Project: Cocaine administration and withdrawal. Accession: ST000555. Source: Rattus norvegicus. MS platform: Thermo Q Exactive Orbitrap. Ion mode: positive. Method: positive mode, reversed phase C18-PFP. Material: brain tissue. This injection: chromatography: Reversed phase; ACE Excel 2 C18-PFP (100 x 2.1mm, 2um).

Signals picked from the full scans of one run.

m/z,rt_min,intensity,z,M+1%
162.2,0.75,3.4e5,-,-
207.1,0.75,1.3e5,-,-
222.0,0.75,2.1e6,1,11
176.1,0.75,1.3e5,-,-
116.1,0.76,2.4e7,1,6
230.9,0.76,1.4e6,1,13
336.9,0.76,7.8e5,1,20
207.8,0.76,4.4e5,1,11
442.7,0.76,2.9e5,1,17
230.3,0.76,2.5e5,-,-
457.9,0.76,2.2e5,1,24
239.2,0.76,1.3e5,-,-
126.1,0.76,1.2e5,-,-
190.2,0.78,1.4e5,-,-
161.2,0.78,1.2e5,-,-
198.1,0.78,2.5e5,1,16
266.1,0.79,1.3e5,-,-
272.0,0.80,1.6e6,1,10
508.8,0.80,9.1e5,1,17
525.7,0.80,3.9e5,1,16
255.0,0.80,1.6e5,-,-
525.1,0.81,1.4e5,-,-
758.8,0.82,3.1e5,1,32
775.5,0.82,1.2e5,1,35
175.1,0.83,1.3e6,1,8
522.0,0.83,1.3e6,1,19
486.7,0.83,3.9e5,1,17
504.7,0.84,3.5e5,1,22
168.1,0.84,2.4e5,-,-
384.0,0.84,1.7e5,-,-
255.1,0.87,2.0e6,1,11
295.1,0.87,3.3e5,1,14
150.1,0.89,1.5e6,1,10
666.1,0.89,1.6e5,-,-
666.8,0.90,1.3e6,1,25
684.0,0.90,1.0e6,1,29
683.3,0.90,2.2e5,-,-
278.1,0.92,5.9e5,1,14
160.2,0.93,3.9e5,-,-
416.8,0.94,1.4e5,1,23
257.1,0.95,3.6e5,1,13
174.2,0.95,3.2e5,-,-
433.9,0.95,2.6e5,1,18
666.8,0.96,8.0e5,1,25
684.0,0.96,6.9e5,1,33
666.1,0.96,1.4e5,-,-
784.0,0.98,7.0e5,1,32
118.1,0.99,1.7e7,1,6
234.9,0.99,5.2e5,1,11
177.9,0.99,1.3e5,-,-
244.0,1.00,5.6e5,1,11
486.9,1.00,1.4e5,1,28
146.1,1.01,1.2e6,1,8
845.3,1.03,1.9e5,-,-
130.1,1.04,6.5e5,1,11
113.1,1.05,4.6e5,-,-
217.1,1.05,1.2e5,1,20
189.1,1.06,4.3e5,1,12
846.0,1.06,1.1e6,1,33
828.9,1.06,1.0e6,1,36
828.1,1.06,2.0e5,-,-
810.8,1.07,1.2e5,1,30
256.1,1.08,1.4e5,1,21
170.1,1.10,7.9e6,1,8
998.0,1.10,4.0e5,1,52
338.8,1.10,1.4e5,1,20
130.2,1.11,2.3e5,-,-
176.1,1.12,2.2e5,1,14
169.1,1.12,1.3e6,-,-
336.9,1.12,6.2e5,1,15
504.4,1.12,3.6e5,1,20
672.5,1.12,2.2e5,1,40
185.1,1.12,1.3e5,-,-
124.1,1.13,1.6e6,1,10
672.2,1.13,2.8e5,1,32
153.1,1.13,2.3e7,1,6
107.2,1.13,1.4e5,-,-
488.5,1.14,2.6e5,1,14
304.8,1.14,2.4e5,1,11
150.1,1.15,2.8e6,1,9
198.1,1.15,5.1e5,1,13
102.2,1.15,2.7e5,-,-
990.4,1.15,1.3e5,-,-
990.9,1.15,4.5e5,1,32
280.1,1.16,2.6e6,1,13
149.1,1.16,2.5e5,-,-
123.1,1.16,2.2e5,-,-
137.1,1.17,3.4e6,1,8
273.0,1.17,2.6e5,1,15
230.2,1.17,1.7e5,1,17
114.2,1.17,6.2e5,1,10
93.1,1.19,1.0e6,1,5
282.2,1.23,2.2e5,1,15
166.1,1.23,2.9e5,1,19
756.2,1.23,2.0e5,-,-
675.2,1.23,1.9e5,1,18
666.5,1.23,1.7e5,-,-
739.2,1.24,4.6e5,-,-
747.5,1.24,2.5e5,-,-
748.3,1.24,2.2e5,1,19
658.1,1.24,2.1e5,-,-
738.8,1.25,2.9e5,1,63
837.3,1.25,2.0e5,1,27
316.2,1.26,3.7e5,1,24
837.1,1.26,2.1e5,1,25
346.2,1.26,2.1e5,1,16
819.9,1.26,3.7e5,1,66
828.5,1.26,3.6e5,1,52
901.1,1.26,3.3e5,1,25
918.3,1.26,1.8e5,-,-
909.6,1.27,2.8e5,1,27
990.4,1.27,1.4e5,-,-
202.2,1.28,2.6e5,1,17
981.9,1.28,1.7e5,1,28
982.6,1.28,1.5e5,1,26
999.5,1.28,1.2e5,-,-
153.1,1.28,8.4e5,1,8
259.1,1.28,7.1e5,1,13
124.1,1.29,4.5e5,-,-
107.2,1.29,3.1e5,1,6
391.0,1.29,2.7e5,1,19
139.0,1.29,2.1e5,-,-
312.1,1.29,2.0e5,1,19
221.2,1.29,2.0e5,-,-
332.1,1.29,2.0e5,1,20
147.1,1.29,1.7e5,-,-
348.1,1.29,1.6e5,1,20
130.1,1.30,7.7e5,1,10
225.1,1.31,5.0e6,1,12
241.2,1.31,4.2e5,-,-
162.0,1.31,2.7e5,-,-
353.7,1.31,2.7e5,1,23
387.1,1.31,2.5e5,1,17
223.2,1.31,2.4e5,-,-
368.9,1.31,1.2e5,1,33
374.1,1.33,2.9e5,-,-
233.2,1.33,5.3e5,1,14
190.2,1.33,1.4e5,-,-
488.7,1.34,1.0e6,1,14
673.3,1.34,3.5e5,1,19
429.0,1.34,2.3e5,-,-
375.0,1.34,1.3e5,-,-
186.1,1.35,6.1e6,1,10
429.8,1.35,1.1e6,1,18
371.0,1.35,1.4e5,1,15
245.1,1.36,1.8e6,1,12
182.2,1.36,6.4e5,1,13
326.2,1.36,1.2e5,1,18
118.2,1.37,1.2e6,-,-
196.1,1.37,6.2e5,1,14
361.1,1.37,1.6e5,1,23
387.0,1.37,1.3e5,-,-
181.2,1.38,1.7e5,-,-
174.2,1.39,1.8e5,-,-
238.1,1.39,1.0e6,1,12
119.1,1.39,7.2e5,1,6
136.1,1.39,3.6e5,-,-
145.1,1.41,7.3e5,-,-
386.0,1.41,1.8e5,-,-
164.2,1.42,1.5e5,1,21
135.1,1.44,1.2e5,-,-
152.1,1.44,1.2e5,-,-
423.9,1.45,3.2e5,1,13
406.8,1.46,1.7e5,1,27
538.0,1.47,4.7e5,1,25
252.1,1.47,2.3e5,1,17
132.2,1.48,2.7e7,1,6
262.8,1.48,9.0e5,1,14
86.2,1.48,2.4e5,1,11
262.1,1.48,2.0e5,-,-
275.9,1.48,1.9e5,1,19
288.3,1.49,1.8e5,1,19
269.0,1.50,3.4e6,1,13
536.9,1.50,3.0e6,1,21
284.1,1.50,1.3e6,1,13
551.8,1.50,9.5e5,1,24
536.2,1.50,3.5e5,-,-
551.1,1.50,1.4e5,-,-
698.8,1.51,1.2e5,-,-
402.7,1.52,1.6e6,1,17
399.7,1.52,6.1e5,1,21
135.1,1.52,2.3e7,1,7
268.3,1.52,2.7e5,-,-
89.2,1.52,1.9e5,-,-
265.8,1.53,1.1e6,1,17
265.0,1.53,2.3e5,-,-
262.1,1.53,1.7e5,-,-
191.9,1.53,1.2e5,-,-
132.2,1.54,2.9e7,1,7
262.8,1.54,9.9e5,-,-
86.3,1.54,2.3e5,-,-
379.9,1.54,1.2e5,-,-
275.9,1.55,1.4e5,-,-
159.1,1.57,6.9e5,1,10
310.2,1.59,5.3e5,1,21
126.1,1.60,3.1e5,1,17
294.1,1.61,4.7e6,1,15
180.2,1.61,5.4e5,1,22
371.1,1.63,2.1e5,1,22
288.1,1.63,3.2e5,1,19
285.0,1.64,2.6e5,1,18
183.1,1.67,2.9e5,-,-
198.1,1.69,4.1e5,1,14
285.1,1.69,2.0e5,-,-
243.3,1.74,1.8e5,1,20
133.2,1.74,1.3e5,-,-
209.1,1.75,2.4e6,1,12
298.0,1.75,1.4e5,-,-
249.1,1.76,1.8e5,-,-
413.9,1.85,2.4e5,1,22
239.1,1.85,3.3e5,1,12
360.1,1.86,2.9e5,1,23
174.2,1.87,2.2e7,1,9
347.0,1.87,6.5e5,1,21
128.2,1.87,1.3e5,-,-
346.3,1.87,2.3e5,-,-
172.4,1.87,1.4e5,-,-
247.1,1.88,4.3e5,1,15
339.0,1.88,2.1e5,1,16
166.1,1.89,2.7e7,1,9
330.8,1.89,8.9e5,1,25
330.2,1.89,2.4e5,-,-
120.2,1.89,1.9e5,1,13
198.1,1.90,4.1e6,1,10
441.7,1.90,3.1e5,1,16
277.1,1.90,1.8e5,1,24
96.0,1.91,1.2e5,-,-
328.1,1.93,2.1e6,1,15
360.2,1.93,2.7e5,1,25
428.5,1.94,1.3e5,-,-
519.9,1.97,8.0e5,1,24
269.1,1.98,7.8e5,1,16
196.1,1.98,4.3e5,1,13
249.2,2.00,6.6e5,1,19
133.1,2.00,2.0e5,-,-
150.1,2.00,1.4e5,-,-
220.1,2.03,3.8e6,1,9
438.6,2.03,2.0e5,1,24
460.9,2.03,1.6e5,1,26
594.0,2.03,1.6e5,1,26
384.1,2.04,2.9e5,-,-
382.0,2.04,1.5e5,-,-
238.2,2.04,1.2e5,-,-
358.0,2.06,5.9e5,1,33
375.0,2.06,4.1e5,1,22
341.9,2.06,1.4e5,-,-
316.2,2.07,1.7e5,1,24
189.2,2.09,1.6e5,1,19
418.1,2.09,1.5e5,1,31
145.1,2.11,4.2e5,-,-
96.1,2.11,1.2e5,-,-
403.1,2.14,2.1e5,1,27
162.1,2.16,4.2e5,-,-
316.1,2.17,2.4e5,1,18
367.1,2.20,9.2e5,1,20
223.2,2.20,1.3e5,-,-
419.0,2.22,6.7e5,1,28
210.1,2.22,1.4e7,1,13
209.3,2.22,2.1e6,-,-
418.2,2.22,2.1e5,-,-
414.0,2.23,6.4e5,1,22
413.2,2.23,2.9e5,-,-
301.3,2.24,4.1e5,1,24
281.2,2.24,1.2e5,1,17
205.1,2.24,3.5e7,1,10
408.8,2.24,3.2e6,1,21
188.2,2.24,3.9e5,1,17
817.5,2.24,2.8e5,1,30
348.9,2.24,1.2e5,1,34
288.3,2.25,1.7e5,1,25
457.5,2.27,1.2e5,-,-
316.3,2.31,1.5e5,1,22
301.3,2.32,9.2e5,1,22
459.6,2.32,5.1e5,1,3
612.4,2.32,3.4e5,-,-
367.9,2.32,2.8e5,1,8
481.9,2.33,3.1e5,1,9
221.3,2.33,1.2e5,-,-
253.3,2.35,1.6e5,1,23
130.2,2.37,2.2e6,1,11
146.1,2.42,1.6e5,-,-
413.1,2.46,1.7e5,1,27
610.3,2.46,1.4e5,-,-
114.2,2.47,3.7e5,1,11
300.1,2.47,3.0e5,-,-
206.1,2.47,1.8e5,-,-
375.1,2.47,1.5e5,1,26
261.2,2.49,2.8e5,-,-
354.1,2.49,2.5e5,1,25
359.4,2.50,1.7e5,1,39
227.2,2.50,2.5e5,-,-
480.9,2.53,3.3e5,1,7
197.1,2.55,6.1e5,-,-
198.1,2.55,2.1e5,-,-
536.3,2.56,3.2e5,-,-
402.5,2.56,2.2e5,1,15
736.9,2.56,2.2e5,1,12
552.7,2.56,1.0e6,1,5
416.1,2.56,6.7e5,1,29
442.5,2.56,5.2e5,-,-
736.5,2.56,3.5e5,1,8
364.2,2.56,1.2e5,-,-
169.2,2.57,8.0e6,-,-
170.2,2.57,1.8e6,1,12
186.1,2.57,1.8e6,-,-
336.7,2.57,5.8e5,1,36
187.0,2.57,5.1e5,1,13
359.0,2.57,3.1e5,-,-
191.2,2.57,2.2e5,-,-
593.6,2.57,1.7e5,-,-
335.7,2.57,1.5e5,-,-
151.2,2.57,1.4e5,-,-
358.1,2.57,1.4e5,-,-
168.2,2.58,1.2e6,-,-
352.8,2.58,8.8e5,-,-
597.8,2.58,4.4e5,1,13
573.8,2.58,2.2e5,-,-
574.9,2.58,1.8e5,1,55
374.9,2.58,1.6e5,-,-
167.3,2.58,1.3e5,-,-
185.1,2.59,7.4e6,-,-
202.0,2.59,9.6e5,1,11
368.1,2.59,7.5e5,-,-
390.8,2.59,3.5e5,1,17
352.1,2.59,2.9e5,-,-
444.8,2.59,1.9e5,1,28
207.2,2.59,1.5e5,-,-
368.8,2.60,2.6e6,1,20
190.1,2.60,7.3e5,-,-
261.2,2.60,7.3e5,1,12
201.3,2.60,2.3e5,-,-
593.1,2.60,2.0e5,-,-
606.0,2.60,1.3e5,1,44
110.2,2.60,1.2e5,1,15
385.2,2.60,1.2e5,-,-
474.7,2.61,1.2e5,-,-
523.9,2.62,2.7e5,1,17
150.2,2.62,2.2e5,-,-
217.1,2.62,1.2e5,-,-
531.7,2.62,1.4e5,-,-
415.7,2.64,1.3e6,1,19
567.1,2.64,4.0e5,-,-
453.9,2.64,1.6e5,-,-
755.8,2.64,1.4e5,-,-
357.0,2.65,1.4e6,1,18
414.0,2.65,2.3e5,-,-
344.2,2.66,5.0e5,1,14
195.9,2.66,1.2e5,-,-
295.2,2.67,1.8e5,1,18
235.2,2.68,9.2e5,1,18
488.6,2.70,2.8e5,-,-
267.9,2.71,2.1e5,1,19
251.1,2.71,2.0e5,1,15
429.9,2.72,5.2e5,1,5
644.1,2.72,5.2e5,-,-
302.2,2.72,2.4e5,1,21
364.0,2.73,1.7e6,1,18
154.2,2.73,2.2e5,-,-
398.1,2.73,1.7e5,-,-
200.1,2.74,4.8e7,1,9
362.1,2.74,4.9e6,1,17
398.7,2.74,1.4e6,1,26
400.8,2.74,7.2e5,1,26
343.8,2.74,1.5e5,1,29
367.8,2.75,1.5e5,-,-
874.8,2.75,2.1e5,-,-
656.6,2.77,6.4e5,-,-
525.4,2.77,3.5e5,-,-
875.4,2.77,1.9e5,-,-
669.9,2.77,1.2e5,1,29
502.7,2.77,1.4e5,1,26
660.4,2.78,4.3e5,1,18
495.8,2.79,7.1e5,-,-
643.1,2.79,3.1e5,-,-
245.1,2.79,2.0e5,1,18
539.1,2.80,3.9e5,1,29
536.2,2.82,2.5e5,1,11
96.0,2.82,1.2e5,-,-
388.2,2.83,5.2e5,1,19
808.7,2.83,5.1e5,1,6
166.1,2.83,1.8e5,-,-
970.3,2.83,1.1e6,-,-
648.3,2.83,6.9e5,-,-
492.2,2.83,5.0e5,-,-
655.7,2.83,2.8e5,-,-
647.9,2.84,6.0e5,-,-
510.0,2.85,5.4e5,-,-
679.4,2.86,3.4e5,-,-
532.6,2.87,1.4e5,-,-
339.2,2.87,1.4e5,-,-
377.2,2.87,4.9e6,1,21
752.6,2.87,4.5e5,-,-
445.2,2.89,1.4e5,1,37
236.0,2.90,1.5e5,-,-
506.4,2.90,2.1e5,-,-
628.0,2.90,1.3e5,1,36
667.1,2.91,2.5e5,1,20
500.5,2.91,1.2e5,1,27
973.0,2.92,3.7e5,-,-
811.0,2.92,2.6e5,-,-
